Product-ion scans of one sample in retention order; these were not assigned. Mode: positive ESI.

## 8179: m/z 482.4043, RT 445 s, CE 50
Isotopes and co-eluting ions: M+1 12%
# S (above 50% of base peak)
58.6633 82.2123 89.0597 238.2841

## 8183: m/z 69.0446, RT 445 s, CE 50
# S (above 50% of base peak)
69.0447
# W (below 10%)
40.3663 40.3853 41.6333 41.9601 43.9104 50.2516 50.8241 51.0113 51.5752 53.4228 53.8937 54.9285 55.6435 56.0348 56.5987 58.8521 58.8630 59.3141 61.1513 61.2329 65.4982 66.3083

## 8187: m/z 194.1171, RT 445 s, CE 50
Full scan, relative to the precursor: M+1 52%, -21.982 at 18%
# S (above 50% of base peak)
135.0440 194.1173
# M (10-50%)
58.0650 107.0490
# W (below 10%)
176.0710

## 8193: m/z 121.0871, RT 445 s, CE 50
# S (above 50% of base peak)
74.0784
# M (10-50%)
121.0876
# W (below 10%)
55.0851 93.0788

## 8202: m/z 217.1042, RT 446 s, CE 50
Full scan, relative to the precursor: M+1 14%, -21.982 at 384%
# S (above 50% of base peak)
75.9276 94.4133 139.5172 188.0426 191.3511 217.1047

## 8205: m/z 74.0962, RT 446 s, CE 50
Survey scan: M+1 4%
# S (above 50% of base peak)
74.0963
# M (10-50%)
46.0650

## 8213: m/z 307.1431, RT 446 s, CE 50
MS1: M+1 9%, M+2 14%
# S (above 50% of base peak)
80.8836 94.0897 185.0373 187.0552 261.1375

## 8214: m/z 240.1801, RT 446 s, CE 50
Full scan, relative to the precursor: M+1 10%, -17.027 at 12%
# S (above 50% of base peak)
58.0650 69.2374 81.3513 120.3107 221.8848

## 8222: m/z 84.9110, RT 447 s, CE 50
# S (above 50% of base peak)
84.9111

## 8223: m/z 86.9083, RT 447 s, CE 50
# S (above 50% of base peak)
86.9084
# W (below 10%)
87.0916

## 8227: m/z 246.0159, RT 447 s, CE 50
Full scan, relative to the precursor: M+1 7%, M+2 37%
# S (above 50% of base peak)
84.9110
# W (below 10%)
61.1086 65.5271 93.8477 118.1681 139.5993 229.0809

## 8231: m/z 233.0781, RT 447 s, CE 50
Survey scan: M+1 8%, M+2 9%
# S (above 50% of base peak)
56.0161 57.0677 58.0269 62.0230 66.0863 86.0830 94.0286 99.9427 101.9274 108.9289 111.0557 120.0262 125.0335 127.0221 136.0321 154.1025 166.2171 169.0137 169.1680 179.8619 183.9864 204.0177 214.2541

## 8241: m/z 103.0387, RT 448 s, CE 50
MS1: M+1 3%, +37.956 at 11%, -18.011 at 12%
# S (above 50% of base peak)
43.0177 58.0650 85.0286 86.0965 103.0388

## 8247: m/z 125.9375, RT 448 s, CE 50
# S (above 50% of base peak)
84.9112
# M (10-50%)
43.6146 44.1795 46.9600 48.2310 50.5741 54.7805 56.1685 83.5545 108.0445

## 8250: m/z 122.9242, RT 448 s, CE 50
# S (above 50% of base peak)
76.0941 80.0494
# M (10-50%)
114.8401

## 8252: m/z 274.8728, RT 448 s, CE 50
# S (above 50% of base peak)
122.9241
# M (10-50%)
51.8386 55.1115 56.0816 65.2176 65.9192 67.2006 95.7870

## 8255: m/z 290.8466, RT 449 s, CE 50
# S (above 50% of base peak)
122.9244
# W (below 10%)
54.7250 63.9125 77.4995 86.1902 169.9783

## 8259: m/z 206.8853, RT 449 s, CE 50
# S (above 50% of base peak)
122.9246
# M (10-50%)
50.1614 54.0691 74.1023 141.5541 178.3535

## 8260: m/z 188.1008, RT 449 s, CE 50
# S (above 50% of base peak)
125.0695 129.0644 142.0957
# M (10-50%)
59.9685 97.0744 101.0692

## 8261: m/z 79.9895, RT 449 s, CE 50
# S (above 50% of base peak)
56.2128 60.7055 75.3269

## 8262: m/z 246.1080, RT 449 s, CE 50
# S (above 50% of base peak)
84.9111
# W (below 10%)
58.0650 60.0807 68.8940 85.9087 229.0831 246.1109

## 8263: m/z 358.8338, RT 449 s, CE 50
# S (above 50% of base peak)
65.2991 83.1051 84.2007 122.9245 311.5114

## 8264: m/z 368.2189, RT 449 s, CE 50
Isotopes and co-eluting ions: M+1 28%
# S (above 50% of base peak)
55.4682 55.5416 56.1467 60.5697 63.9202 67.9163 149.4986 190.5410 211.1750 350.4581

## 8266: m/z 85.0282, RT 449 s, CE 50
# S (above 50% of base peak)
84.9111

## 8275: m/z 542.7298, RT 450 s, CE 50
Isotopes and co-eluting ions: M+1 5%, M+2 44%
# S (above 50% of base peak)
122.9243
# M (10-50%)
206.8856
# W (below 10%)
58.1793 104.9094 105.7225 171.2627 228.4321 403.5996

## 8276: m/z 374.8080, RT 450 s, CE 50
# S (above 50% of base peak)
74.1423 122.9242 149.5093 158.4942 226.5650 228.4248 257.4666 346.5220

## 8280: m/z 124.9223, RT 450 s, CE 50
# S (above 50% of base peak)
40.9612
# W (below 10%)
49.0320 56.0610 71.0305

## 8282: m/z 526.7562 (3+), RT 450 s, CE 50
# S (above 50% of base peak)
301.8428 326.3706 375.2059 430.1008 1305.8982 1460.3060 1496.0270

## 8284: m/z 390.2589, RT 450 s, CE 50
# S (above 50% of base peak)
103.1719 162.1125

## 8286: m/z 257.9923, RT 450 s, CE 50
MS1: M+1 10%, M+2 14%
# S (above 50% of base peak)
65.7364 108.4163 165.0200 191.9722 194.9914

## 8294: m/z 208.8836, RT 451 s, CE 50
# S (above 50% of base peak)
49.4642 59.2099 96.4775 119.0225 157.6415 205.8166

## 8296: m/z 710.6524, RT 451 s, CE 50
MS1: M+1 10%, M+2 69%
# S (above 50% of base peak)
122.9244 206.8856
# M (10-50%)
290.8462 514.6132

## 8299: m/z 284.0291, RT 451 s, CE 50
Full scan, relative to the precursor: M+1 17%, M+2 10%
# S (above 50% of base peak)
53.2114 110.1329 110.4752 133.5015 160.8826 178.8234

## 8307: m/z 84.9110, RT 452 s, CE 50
# S (above 50% of base peak)
84.9111
# W (below 10%)
55.0794

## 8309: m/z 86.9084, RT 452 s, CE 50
# S (above 50% of base peak)
86.9085
# W (below 10%)
40.0225 57.1892 58.0206

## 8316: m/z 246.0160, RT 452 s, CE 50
# S (above 50% of base peak)
59.1053 94.3267 113.6368 193.8197 195.6950 229.0845

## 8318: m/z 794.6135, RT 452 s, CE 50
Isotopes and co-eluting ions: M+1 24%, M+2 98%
# S (above 50% of base peak)
122.9242 206.8856
# M (10-50%)
290.8464
# W (below 10%)
184.8663

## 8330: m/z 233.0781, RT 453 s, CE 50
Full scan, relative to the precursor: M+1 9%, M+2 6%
# S (above 50% of base peak)
54.5946 68.1582 114.1456 154.7428

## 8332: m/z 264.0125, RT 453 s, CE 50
# S (above 50% of base peak)
51.0353 57.3113 65.8134 92.0495 96.7984 125.1885 201.5918 216.5290 239.3775

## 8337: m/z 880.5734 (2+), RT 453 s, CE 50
# S (above 50% of base peak)
206.8853 290.8476
# M (10-50%)
208.8824 241.2111 292.8475 345.0237 1322.8538

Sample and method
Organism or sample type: Homo sapiens (uninfected)
Instrument: Thermo Orbitrap Exploris 240
Material: red blood cells
Health: uninfected
Time: 8 h
Dose: 41 µM
This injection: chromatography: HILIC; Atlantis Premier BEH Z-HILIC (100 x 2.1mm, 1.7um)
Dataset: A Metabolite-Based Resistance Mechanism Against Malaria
